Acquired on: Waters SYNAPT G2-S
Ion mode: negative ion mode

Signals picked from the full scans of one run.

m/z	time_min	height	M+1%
112.985	13.21	4.7e2	-
321.044	13.21	2.6e2	-
409.309	13.22	4.6e2	-
353.202	13.24	3.3e2	-
353.142	13.26	5.5e2	-
253.217	13.26	4.6e2	-
309.174	13.28	1.3e3	-
174.956	13.29	1.7e4	3
304.914	13.29	1.3e4	5
130.966	13.29	6.3e3	-
146.961	13.29	2.7e3	-
434.872	13.29	2.0e3	-
322.887	13.29	1.5e3	-
452.844	13.29	7.0e2	-
212.983	13.29	6.7e2	-
308.906	13.29	4.2e2	-
372.901	13.29	2.8e2	-
102.971	13.31	5.5e2	-
330.839	13.34	6.2e2	-
116.928	13.39	5.0e3	-
216.854	13.39	2.7e3	-
200.880	13.39	1.3e3	-
268.868	13.39	8.8e2	-
117.928	13.39	8.2e2	-
217.853	13.39	7.0e2	-
246.886	13.39	6.5e2	-
199.850	13.39	6.3e2	-
300.806	13.39	5.6e2	-
135.970	13.39	2.4e2	-
182.950	13.41	6.5e2	-
140.939	13.41	4.2e2	-
134.895	13.41	3.5e2	-
168.002	13.42	3.4e2	-
224.068	13.42	2.8e2	-
296.616	13.44	6.9e2	39
324.864	13.46	3.3e2	-
199.007	13.46	2.5e2	-
321.044	13.48	9.5e2	-
200.994	13.48	2.8e2	-
422.983	13.49	6.0e2	-
180.923	13.49	5.0e2	-
182.921	13.49	4.3e2	-
160.018	13.49	3.1e2	-
207.993	13.49	3.1e2	-
401.000	13.49	3.0e2	-
148.900	13.49	2.9e2	-
199.997	13.51	2.3e3	27
146.938	13.51	1.3e3	-
102.948	13.51	9.1e2	-
340.837	13.51	5.5e2	-
338.857	13.51	2.9e2	-
594.240	13.51	2.8e2	-
276.897	13.53	4.4e2	-
228.955	13.53	4.0e2	-
164.927	13.53	3.3e2	-
180.900	13.53	3.2e2	-
218.997	13.53	3.0e2	-
262.860	13.53	2.9e2	-
208.897	13.53	2.7e2	-
310.858	13.53	2.6e2	-
408.824	13.53	2.6e2	-
150.915	13.54	9.5e2	-
336.859	13.54	7.9e2	-
320.887	13.57	1.6e3	-
411.978	13.57	8.5e2	-
294.831	13.57	3.8e2	-
184.965	13.57	2.9e2	-
190.928	13.59	1.7e3	-
206.973	13.59	3.0e2	-
194.905	13.61	1.1e3	-
307.857	13.61	9.7e2	28
278.853	13.61	4.6e2	-
166.910	13.61	3.5e2	-
258.916	13.61	2.7e2	-
240.910	13.62	5.2e2	-
263.866	13.62	4.6e2	-
230.975	13.62	3.0e2	-
171.957	13.62	2.9e2	-
228.979	13.64	7.0e2	-
392.853	13.66	2.5e2	-
230.977	13.71	2.4e2	-
217.860	13.73	2.6e2	-
235.925	13.77	7.4e2	-
101.940	13.77	5.8e2	-
631.181	13.77	3.0e2	42
631.187	13.79	2.5e2	51
262.857	13.81	3.0e2	-
352.854	13.86	4.9e2	-
420.841	13.86	2.9e2	-
212.983	13.88	2.9e2	-
143.936	13.88	2.5e2	-
195.913	13.91	4.3e2	-
207.931	13.97	2.8e2	-
151.923	14.01	4.3e2	-
146.937	14.19	2.8e2	-
190.928	14.28	2.5e2	-
289.887	14.34	3.0e2	-
242.945	14.39	2.4e2	-
